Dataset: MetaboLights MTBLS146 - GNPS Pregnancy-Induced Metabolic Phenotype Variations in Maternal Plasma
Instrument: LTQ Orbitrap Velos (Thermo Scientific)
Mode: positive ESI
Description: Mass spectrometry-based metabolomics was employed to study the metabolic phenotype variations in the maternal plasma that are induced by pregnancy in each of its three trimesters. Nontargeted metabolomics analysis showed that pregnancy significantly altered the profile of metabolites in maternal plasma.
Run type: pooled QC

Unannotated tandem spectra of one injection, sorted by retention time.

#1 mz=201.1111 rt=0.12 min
m/z | Height %
101.072 | 4
111.066 | 28
129.087 | 100
147.079 | 7
168.987 | 15
173.104 | 5
183.104 | 98

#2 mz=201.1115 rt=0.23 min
m/z | Height %
101.095 | 5
111.075 | 31
129.060 | 100
147.078 | 7
169.007 | 19
173.000 | 5
183.065 | 96

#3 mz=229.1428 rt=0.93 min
m/z | Height %
111.086 | 7
129.102 | 38
141.110 | 5
147.058 | 44
193.137 | 12
211.138 | 100

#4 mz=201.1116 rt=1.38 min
m/z | Height %
101.068 | 4
111.042 | 28
129.070 | 99
147.043 | 7
168.978 | 16
172.986 | 4
183.052 | 100

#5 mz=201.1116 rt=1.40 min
m/z | Height %
101.105 | 4
111.100 | 29
129.069 | 99
147.049 | 7
169.025 | 18
172.981 | 4
183.069 | 100

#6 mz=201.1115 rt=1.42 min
m/z | Height %
111.115 | 27
129.117 | 100
147.122 | 6
155.145 | 4
169.041 | 16
173.152 | 3
183.134 | 99

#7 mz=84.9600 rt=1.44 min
m/z | Height %
57.008 | 100
63.987 | 3
67.039 | 44

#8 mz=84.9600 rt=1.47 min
m/z | Height %
55.177 | 10
57.086 | 100
67.028 | 36
71.094 | 19

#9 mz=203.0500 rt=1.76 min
m/z | Height %
81.011 | 20
82.999 | 29
143.048 | 100
167.106 | 4
185.136 | 29
185.933 | 4

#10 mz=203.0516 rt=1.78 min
m/z | Height %
81.001 | 4
83.064 | 7
113.026 | 4
143.061 | 100
159.127 | 4
185.087 | 22
187.053 | 4

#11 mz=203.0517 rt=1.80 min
m/z | Height %
83.084 | 13
113.053 | 4
142.954 | 100
185.007 | 9

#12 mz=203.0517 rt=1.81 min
m/z | Height %
83.023 | 11
112.127 | 30
113.016 | 9
129.128 | 98
143.043 | 100
159.134 | 5
172.069 | 4
175.183 | 11
185.085 | 36
188.167 | 4

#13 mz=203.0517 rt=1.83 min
m/z | Height %
143.066 | 100
185.146 | 18

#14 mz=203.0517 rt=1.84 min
m/z | Height %
143.076 | 100
185.109 | 29

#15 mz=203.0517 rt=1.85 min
m/z | Height %
83.159 | 12
113.147 | 32
129.236 | 27
143.108 | 100
185.052 | 41

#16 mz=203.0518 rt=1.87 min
m/z | Height %
88.079 | 13
113.133 | 7
117.037 | 9
143.084 | 100
160.037 | 5
173.012 | 5
175.098 | 12
185.156 | 57
185.973 | 8

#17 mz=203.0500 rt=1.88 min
m/z | Height %
83.072 | 6
88.043 | 11
104.988 | 14
113.061 | 5
142.988 | 100
158.996 | 8
160.122 | 22
173.041 | 4
185.054 | 34
186.102 | 27

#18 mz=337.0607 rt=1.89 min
m/z | Height %
132.055 | 8
138.109 | 7
146.046 | 4
175.066 | 21
203.107 | 100
204.038 | 67
217.098 | 62
221.059 | 12
233.098 | 18
247.115 | 88
275.143 | 6
279.118 | 61
291.130 | 14
293.145 | 11

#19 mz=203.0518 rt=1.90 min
m/z | Height %
83.073 | 5
88.108 | 46
105.061 | 12
113.021 | 6
117.124 | 11
132.177 | 4
135.003 | 4
143.067 | 100
158.080 | 6
160.104 | 64
170.957 | 3
185.114 | 34
186.053 | 13

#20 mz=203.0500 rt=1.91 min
m/z | Height %
82.993 | 3
88.060 | 43
104.945 | 11
116.067 | 16
143.105 | 100
146.020 | 5
158.046 | 29
160.002 | 30
172.130 | 9
185.058 | 26
186.056 | 20

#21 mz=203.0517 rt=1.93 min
m/z | Height %
70.105 | 8
88.054 | 42
105.094 | 8
115.117 | 21
116.098 | 52
133.098 | 40
143.095 | 44
158.182 | 86
159.209 | 3
160.048 | 15
172.158 | 100
175.052 | 3
185.118 | 7
185.988 | 21

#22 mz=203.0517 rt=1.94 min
m/z | Height %
115.145 | 25
116.138 | 52
133.132 | 37
143.098 | 16
158.147 | 66
160.048 | 5
172.146 | 100
185.108 | 8
186.040 | 8

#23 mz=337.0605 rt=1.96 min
m/z | Height %
132.005 | 7
138.101 | 8
146.054 | 4
175.086 | 22
203.112 | 100
204.027 | 71
217.076 | 64
221.078 | 12
233.070 | 20
247.141 | 92
275.129 | 8
279.128 | 62
291.097 | 12
293.158 | 12

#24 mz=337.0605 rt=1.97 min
m/z | Height %
132.049 | 8
138.086 | 8
146.059 | 4
175.109 | 22
203.079 | 100
204.024 | 70
217.099 | 64
221.105 | 12
233.090 | 21
247.125 | 95
275.128 | 8
279.136 | 66
291.113 | 17
293.169 | 13

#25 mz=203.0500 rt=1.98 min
m/z | Height %
72.105 | 3
100.102 | 41
115.145 | 25
116.128 | 34
117.137 | 5
133.068 | 46
143.050 | 51
158.160 | 62
160.147 | 6
172.149 | 100
175.151 | 4
184.209 | 4
185.126 | 61
186.039 | 19

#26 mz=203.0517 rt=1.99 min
m/z | Height %
88.122 | 42
105.119 | 9
113.102 | 20
115.094 | 13
116.130 | 91
133.132 | 27
143.034 | 74
158.168 | 100
159.127 | 9
160.102 | 12
172.141 | 93
175.112 | 10
185.186 | 79
186.066 | 25

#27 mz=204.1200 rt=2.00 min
m/z | Height %
60.083 | 15
85.043 | 100
144.170 | 6
145.051 | 84

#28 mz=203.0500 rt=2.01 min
m/z | Height %
83.087 | 9
88.087 | 42
100.129 | 35
104.982 | 20
113.139 | 12
116.148 | 21
129.173 | 14
143.099 | 100
158.195 | 49
160.056 | 13
172.080 | 63
175.124 | 20
185.137 | 43
186.037 | 11

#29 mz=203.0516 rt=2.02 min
m/z | Height %
88.090 | 28
100.091 | 17
105.131 | 9
116.090 | 25
125.152 | 10
126.039 | 6
129.106 | 10
133.106 | 33
143.047 | 100
144.140 | 7
158.204 | 40
172.192 | 57
185.198 | 45
186.090 | 14

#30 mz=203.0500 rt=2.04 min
m/z | Height %
72.094 | 9
100.135 | 15
105.082 | 11
113.052 | 5
116.120 | 22
129.166 | 9
143.059 | 100
158.203 | 32
160.078 | 10
172.152 | 69
173.164 | 5
175.123 | 6
185.025 | 42
186.104 | 23

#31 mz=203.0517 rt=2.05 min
m/z | Height %
80.995 | 4
83.030 | 4
88.043 | 41
100.135 | 13
116.091 | 25
117.012 | 4
126.146 | 11
143.030 | 100
158.196 | 36
159.067 | 6
160.032 | 16
172.113 | 57
185.199 | 27
186.032 | 17

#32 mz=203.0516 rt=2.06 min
m/z | Height %
88.109 | 32
113.094 | 7
114.103 | 7
116.946 | 5
133.140 | 7
134.015 | 4
143.138 | 100
143.995 | 5
145.144 | 4
158.114 | 65
171.075 | 5
172.137 | 69
185.153 | 54
185.984 | 8

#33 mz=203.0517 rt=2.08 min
m/z | Height %
88.066 | 30
100.077 | 16
116.078 | 25
125.015 | 6
132.134 | 6
133.114 | 28
140.082 | 11
143.023 | 100
158.156 | 44
160.115 | 16
172.071 | 61
175.105 | 5
185.097 | 41
185.972 | 23

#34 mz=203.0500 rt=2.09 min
m/z | Height %
82.887 | 6
88.114 | 47
113.075 | 11
115.104 | 19
116.104 | 35
125.109 | 4
126.096 | 5
129.124 | 11
143.062 | 100
157.114 | 4
158.066 | 33
172.168 | 74
185.101 | 91
185.965 | 13

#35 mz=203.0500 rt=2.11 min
m/z | Height %
113.142 | 3
117.064 | 3
133.135 | 21
143.071 | 62
159.127 | 4
175.065 | 12
185.164 | 100
185.921 | 9

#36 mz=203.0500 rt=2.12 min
m/z | Height %
63.030 | 8
105.069 | 5
113.147 | 15
115.098 | 47
116.118 | 52
117.045 | 15
126.093 | 20
131.984 | 6
143.066 | 100
160.100 | 20
172.174 | 44
175.197 | 15
185.179 | 51
185.982 | 17

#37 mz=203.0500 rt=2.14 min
m/z | Height %
100.101 | 40
113.055 | 6
117.037 | 19
126.168 | 8
143.116 | 73
146.150 | 10
157.038 | 6
160.088 | 10
161.170 | 6
172.131 | 100
175.133 | 11
185.089 | 69
186.184 | 14
194.801 | 7

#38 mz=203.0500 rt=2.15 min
m/z | Height %
105.135 | 6
113.047 | 17
115.025 | 22
116.123 | 60
117.127 | 13
133.177 | 27
143.066 | 100
158.177 | 39
159.811 | 18
171.158 | 5
172.205 | 55
175.074 | 12
185.058 | 41
186.053 | 29

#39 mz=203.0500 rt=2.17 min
m/z | Height %
100.130 | 31
105.086 | 6
116.155 | 27
117.118 | 7
125.137 | 9
126.127 | 18
133.084 | 12
142.955 | 100
158.197 | 56
159.069 | 8
160.022 | 12
172.153 | 85
185.176 | 48
186.032 | 30

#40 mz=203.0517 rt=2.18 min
m/z | Height %
115.133 | 12
126.133 | 9
129.136 | 13
130.039 | 11
133.151 | 27
143.022 | 76
157.163 | 10
158.199 | 42
159.168 | 8
160.073 | 11
172.153 | 100
175.091 | 7
185.072 | 62
186.044 | 21

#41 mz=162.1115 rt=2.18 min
m/z | Height %
85.025 | 6
103.086 | 100

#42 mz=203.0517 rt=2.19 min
m/z | Height %
88.039 | 56
100.065 | 26
105.070 | 12
116.014 | 66
117.047 | 13
126.103 | 7
132.059 | 7
142.989 | 100
158.135 | 55
160.072 | 7
172.147 | 89
174.941 | 10
185.130 | 54
186.120 | 65

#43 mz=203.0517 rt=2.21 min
m/z | Height %
105.085 | 6
117.006 | 5
125.161 | 12
129.141 | 6
143.057 | 100
145.162 | 3
158.156 | 34
159.200 | 8
160.015 | 22
161.142 | 5
172.189 | 90
175.148 | 22
185.163 | 97
186.096 | 25

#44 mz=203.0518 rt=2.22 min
m/z | Height %
88.063 | 48
95.099 | 8
113.046 | 7
115.114 | 25
125.147 | 25
133.123 | 26
143.053 | 76
158.162 | 57
159.136 | 11
160.049 | 16
172.188 | 100
175.141 | 8
185.065 | 66
185.994 | 26

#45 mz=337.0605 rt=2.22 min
m/z | Height %
132.047 | 9
138.073 | 6
175.048 | 22
178.013 | 5
203.095 | 100
204.036 | 69
217.079 | 64
221.104 | 12
233.096 | 20
247.115 | 84
275.079 | 6
279.111 | 58
291.148 | 10
293.138 | 12

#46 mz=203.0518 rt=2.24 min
m/z | Height %
105.038 | 11
114.925 | 8
129.138 | 7
143.100 | 66
146.056 | 6
158.158 | 39
160.046 | 21
161.180 | 5
167.004 | 7
172.170 | 86
175.089 | 29
185.061 | 100
186.202 | 29
187.140 | 6

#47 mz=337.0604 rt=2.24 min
m/z | Height %
132.026 | 8
138.076 | 7
175.067 | 23
178.031 | 4
203.099 | 100
204.004 | 74
217.063 | 67
221.074 | 11
233.071 | 19
247.094 | 93
275.086 | 7
279.108 | 62
291.103 | 12
293.137 | 12

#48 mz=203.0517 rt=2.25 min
m/z | Height %
88.032 | 67
93.057 | 10
100.130 | 48
116.073 | 59
117.089 | 9
125.098 | 9
133.141 | 24
143.015 | 100
159.964 | 28
172.053 | 59
174.995 | 17
185.058 | 78
185.949 | 43
188.051 | 10

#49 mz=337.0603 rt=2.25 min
m/z | Height %
132.075 | 8
138.115 | 7
146.110 | 5
175.126 | 23
203.129 | 100
204.068 | 73
217.118 | 65
221.134 | 12
233.126 | 20
247.163 | 87
275.158 | 7
279.184 | 61
291.153 | 10
293.170 | 10

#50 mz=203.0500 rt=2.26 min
m/z | Height %
86.022 | 6
113.130 | 7
116.150 | 72
117.076 | 15
126.110 | 11
143.106 | 100
157.045 | 6
158.119 | 68
159.164 | 25
160.026 | 44
172.168 | 77
175.099 | 19
185.167 | 87
186.038 | 23

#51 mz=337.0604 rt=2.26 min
m/z | Height %
132.059 | 8
138.106 | 7
175.098 | 23
178.071 | 4
203.102 | 100
204.031 | 68
217.095 | 63
221.110 | 12
233.094 | 20
247.110 | 89
275.167 | 6
279.139 | 63
291.150 | 9
293.147 | 11

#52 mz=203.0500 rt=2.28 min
m/z | Height %
88.111 | 42
105.091 | 15
116.129 | 66
129.151 | 9
133.082 | 37
143.106 | 78
146.112 | 16
149.962 | 7
158.106 | 54
160.077 | 16
172.128 | 100
175.140 | 19
185.064 | 89
186.156 | 31

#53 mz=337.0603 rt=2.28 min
m/z | Height %
132.064 | 9
138.125 | 8
146.096 | 5
175.077 | 25
203.101 | 100
204.036 | 74
217.104 | 65
221.086 | 12
233.090 | 20
247.137 | 96
275.153 | 7
279.135 | 64
291.120 | 9
293.150 | 13

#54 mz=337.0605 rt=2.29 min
m/z | Height %
132.170 | 7
138.108 | 8
146.079 | 4
175.090 | 23
203.106 | 100
204.028 | 68
217.095 | 62
221.081 | 11
233.123 | 19
247.134 | 84
275.130 | 6
279.151 | 60
291.153 | 11
293.161 | 12

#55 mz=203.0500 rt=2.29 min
m/z | Height %
88.061 | 51
105.009 | 10
116.142 | 58
117.151 | 9
126.156 | 17
133.152 | 33
143.166 | 37
144.138 | 8
158.121 | 50
160.168 | 64
172.171 | 92
175.199 | 26
185.238 | 100
186.071 | 20

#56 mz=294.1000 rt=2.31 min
m/z | Height %
132.081 | 19
133.086 | 13
160.092 | 100
161.057 | 97
247.115 | 5
248.151 | 15

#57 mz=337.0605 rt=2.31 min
m/z | Height %
132.032 | 7
138.076 | 7
175.020 | 22
177.966 | 5
203.071 | 100
204.014 | 72
217.073 | 64
221.063 | 11
233.075 | 20
247.076 | 86
275.114 | 6
279.103 | 58
291.063 | 9
293.111 | 12

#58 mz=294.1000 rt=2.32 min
m/z | Height %
132.140 | 18
133.125 | 8
160.102 | 100
161.092 | 59
247.186 | 6
248.171 | 8

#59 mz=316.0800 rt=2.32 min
m/z | Height %
138.173 | 32
154.115 | 24
156.144 | 17
163.214 | 9
195.099 | 18
207.116 | 9
211.122 | 30
213.138 | 8
225.152 | 14
239.121 | 100
253.194 | 29
255.215 | 8
258.135 | 10
271.141 | 32

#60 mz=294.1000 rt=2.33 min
m/z | Height %
132.105 | 19
133.080 | 7
160.041 | 100
161.057 | 61
247.125 | 7
248.147 | 9
